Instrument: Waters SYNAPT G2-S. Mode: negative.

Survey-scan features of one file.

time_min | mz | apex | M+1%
0.40 | 394.8883 | 3.2e3 | 21
0.40 | 279.2331 | 2.3e3 | 17
0.40 | 262.8597 | 2.1e3 | -
0.40 | 408.8232 | 1.9e3 | -
0.40 | 218.8681 | 1.7e3 | -
0.40 | 385.1906 | 1.5e3 | -
0.40 | 413.2220 | 1.4e3 | 31
0.40 | 559.1513 | 1.2e3 | -
0.40 | 547.0946 | 9.8e2 | -
0.40 | 134.0070 | 9.7e2 | -
0.40 | 260.8610 | 9.7e2 | -
0.40 | 451.1452 | 9.4e2 | -
0.40 | 425.1636 | 9.3e2 | -
0.40 | 531.1214 | 9.1e2 | -
0.40 | 281.2470 | 8.9e2 | -
0.40 | 144.9591 | 8.7e2 | -
0.40 | 357.1734 | 8.6e2 | -
0.40 | 427.1783 | 8.1e2 | -
0.40 | 278.0845 | 8.1e2 | -
0.40 | 469.1516 | 8.1e2 | -
0.40 | 208.0648 | 8.0e2 | -
0.40 | 338.8392 | 7.5e2 | -
0.40 | 334.8777 | 7.4e2 | -
0.40 | 308.8637 | 7.4e2 | -
0.40 | 318.9068 | 6.8e2 | -
0.40 | 206.8497 | 6.8e2 | -
0.40 | 354.1376 | 6.4e2 | -
0.40 | 207.0122 | 6.3e2 | -
0.40 | 194.9246 | 6.2e2 | -
0.40 | 471.1148 | 5.9e2 | -
0.40 | 398.8784 | 5.5e2 | -
0.40 | 278.8562 | 5.4e2 | -
0.40 | 266.1519 | 5.2e2 | -
0.40 | 311.9095 | 5.0e2 | -
0.40 | 150.0014 | 4.9e2 | -
0.40 | 486.7681 | 4.6e2 | -
0.40 | 538.7815 | 4.5e2 | -
0.40 | 280.8733 | 4.4e2 | -
0.40 | 254.9127 | 4.0e2 | -
0.40 | 492.7837 | 3.8e2 | -
0.40 | 334.8611 | 3.6e2 | -
0.40 | 303.8616 | 3.5e2 | -
0.40 | 253.2173 | 2.8e2 | -
0.40 | 352.8595 | 2.4e2 | -
0.40 | 230.8814 | 2.2e2 | -
0.41 | 283.2649 | 8.4e3 | 20
0.41 | 255.2331 | 4.6e3 | 18
0.41 | 323.2208 | 1.6e3 | -
0.41 | 497.1828 | 1.3e3 | 24
0.41 | 351.2513 | 1.2e3 | -
0.41 | 267.8716 | 9.2e2 | -
0.41 | 385.2042 | 9.0e2 | -
0.41 | 479.1763 | 8.5e2 | -
0.41 | 194.9201 | 7.9e2 | -
0.41 | 457.0995 | 6.5e2 | -
0.41 | 481.2093 | 6.4e2 | -
0.41 | 150.9794 | 6.1e2 | -
0.41 | 453.1779 | 5.7e2 | -
0.41 | 341.2130 | 5.6e2 | -
0.41 | 419.1650 | 4.8e2 | -
0.41 | 133.0094 | 4.2e2 | -
0.41 | 278.0900 | 4.0e2 | -
0.41 | 320.1342 | 3.9e2 | -
0.41 | 494.7827 | 3.7e2 | -
0.41 | 312.8549 | 3.7e2 | -
0.41 | 409.1897 | 3.0e2 | -
0.41 | 409.8214 | 2.7e2 | -
0.41 | 304.9332 | 2.6e2 | -
0.41 | 363.7726 | 2.6e2 | -
0.41 | 480.9487 | 2.5e2 | -
0.41 | 539.1021 | 2.1e2 | -
0.43 | 263.8775 | 3.6e3 | 14
0.43 | 191.9464 | 7.4e2 | -
0.43 | 323.1673 | 6.1e2 | -
0.43 | 441.1264 | 5.7e2 | -
0.43 | 233.1567 | 5.6e2 | -
0.43 | 197.9510 | 4.9e2 | -
0.43 | 152.9786 | 4.6e2 | -
0.43 | 410.1613 | 3.6e2 | -
0.43 | 425.2573 | 3.4e2 | -
0.43 | 311.9317 | 3.2e2 | -
0.45 | 325.1850 | 1.7e4 | 18
0.45 | 297.1534 | 7.2e3 | 23
0.45 | 564.3450 | 1.6e3 | 45
0.45 | 213.9628 | 6.9e2 | -
0.45 | 339.2251 | 6.7e2 | -
0.45 | 335.2254 | 6.4e2 | -
0.45 | 279.1632 | 5.9e2 | -
0.45 | 277.9088 | 5.0e2 | -
0.45 | 381.2311 | 4.5e2 | -
0.45 | 196.9072 | 3.3e2 | -
0.45 | 307.1578 | 2.8e2 | -
0.47 | 311.1691 | 2.2e4 | 22
0.47 | 321.1741 | 2.2e3 | -
0.47 | 307.1950 | 8.7e2 | -
0.47 | 398.8686 | 6.0e2 | -
0.47 | 183.0117 | 5.7e2 | -
0.47 | 485.1313 | 4.3e2 | -
0.47 | 365.1406 | 4.0e2 | -
0.47 | 455.1411 | 3.5e2 | -
0.47 | 250.1444 | 3.3e2 | -
0.47 | 294.8941 | 3.3e2 | -
0.47 | 116.9875 | 3.1e2 | -
0.47 | 560.7683 | 2.9e2 | -
0.47 | 250.8959 | 2.3e2 | -
0.47 | 394.1711 | 1.6e2 | -
0.48 | 379.1558 | 1.3e3 | 22
0.48 | 233.1536 | 5.4e2 | -
0.48 | 298.9426 | 4.7e2 | -
0.48 | 321.2198 | 3.4e2 | -
0.48 | 305.0946 | 2.7e2 | -
0.52 | 339.2006 | 9.3e3 | 22
0.52 | 293.1910 | 5.4e2 | -
0.52 | 351.2202 | 3.6e2 | -
0.52 | 409.8221 | 3.4e2 | -
0.52 | 195.9116 | 3.2e2 | -
0.52 | 172.9762 | 2.7e2 | -
0.52 | 182.9540 | 2.4e2 | -
0.52 | 340.2245 | 2.3e2 | -
0.54 | 393.1722 | 1.3e3 | 28
0.54 | 501.1345 | 1.0e3 | 39
0.54 | 262.8571 | 7.2e2 | -
0.54 | 294.1830 | 4.3e2 | -
0.54 | 333.1348 | 3.0e2 | -
0.54 | 308.8926 | 2.2e2 | -
0.54 | 540.8167 | 1.8e2 | -
0.55 | 407.1876 | 6.7e2 | -
0.55 | 174.9708 | 3.6e2 | -
0.55 | 166.9227 | 3.0e2 | -
0.57 | 322.8859 | 3.5e2 | -
0.57 | 320.9088 | 2.6e2 | -
0.57 | 360.2391 | 2.3e2 | -
0.59 | 134.9881 | 3.3e2 | -
0.59 | 262.8942 | 2.4e2 | -
0.59 | 367.2295 | 2.3e2 | -
0.59 | 430.8601 | 2.1e2 | -
0.60 | 500.9274 | 7.5e2 | -
0.60 | 346.0560 | 6.8e2 | -
0.60 | 353.2161 | 4.3e2 | -
0.60 | 348.9439 | 3.9e2 | -
0.60 | 378.9144 | 2.8e2 | -
0.60 | 478.8117 | 1.8e2 | -
0.62 | 324.8772 | 4.8e2 | -
0.62 | 459.2937 | 4.4e2 | -
0.62 | 466.8532 | 3.4e2 | -
0.62 | 248.9092 | 3.4e2 | -
0.62 | 351.2243 | 3.3e2 | -
0.62 | 318.8892 | 3.0e2 | -
0.62 | 148.9062 | 3.0e2 | -
0.62 | 171.1021 | 2.9e2 | -
0.62 | 412.8008 | 1.9e2 | -
0.62 | 191.9172 | 1.8e2 | -
0.64 | 316.8737 | 2.9e2 | -
0.64 | 441.2558 | 2.7e2 | -
0.64 | 270.8657 | 2.5e2 | -
0.64 | 180.9108 | 2.1e2 | -
0.64 | 334.8626 | 2.1e2 | -
0.64 | 644.7212 | 1.8e2 | -
0.64 | 469.1635 | 1.5e2 | -
0.67 | 473.2840 | 4.7e2 | -
0.67 | 191.9286 | 3.5e2 | -
0.67 | 498.7918 | 2.9e2 | -
0.67 | 340.8611 | 2.6e2 | -
0.67 | 392.8636 | 2.6e2 | -
0.67 | 594.1681 | 2.4e2 | -
0.67 | 191.9066 | 2.1e2 | -
0.67 | 187.9411 | 2.0e2 | -
0.69 | 339.2182 | 5.6e2 | -
0.69 | 248.9067 | 4.4e2 | -
0.69 | 340.8533 | 3.7e2 | -
0.69 | 223.7991 | 2.2e2 | -
0.69 | 337.8644 | 1.9e2 | -
0.69 | 305.9152 | 1.7e2 | -
0.71 | 310.9304 | 3.8e2 | -
0.71 | 308.9017 | 3.2e2 | -
0.71 | 410.8178 | 3.1e2 | -
0.71 | 209.0795 | 3.0e2 | -
0.71 | 174.8781 | 2.7e2 | -
0.71 | 264.8822 | 2.5e2 | -
0.71 | 344.8137 | 2.3e2 | -
0.71 | 358.8749 | 2.3e2 | -
0.71 | 524.8457 | 2.2e2 | -
0.72 | 320.9040 | 4.3e2 | -
0.72 | 612.7816 | 3.1e2 | -
0.72 | 372.9044 | 2.8e2 | -
0.72 | 322.8247 | 2.8e2 | -
0.72 | 248.9462 | 2.7e2 | -
0.72 | 534.8049 | 2.7e2 | -
0.72 | 92.9934 | 2.5e2 | -
0.72 | 362.8752 | 2.2e2 | -
0.72 | 367.2350 | 1.6e2 | -
0.74 | 325.8646 | 3.2e2 | -
0.74 | 517.1315 | 3.0e2 | -
0.74 | 628.7484 | 2.5e2 | -
0.74 | 280.8754 | 2.1e2 | -
0.74 | 398.7930 | 2.0e2 | -
0.74 | 544.8083 | 1.9e2 | -
0.76 | 401.1650 | 6.2e2 | -
0.76 | 341.1938 | 2.8e2 | -
0.76 | 78.9591 | 1.8e2 | -
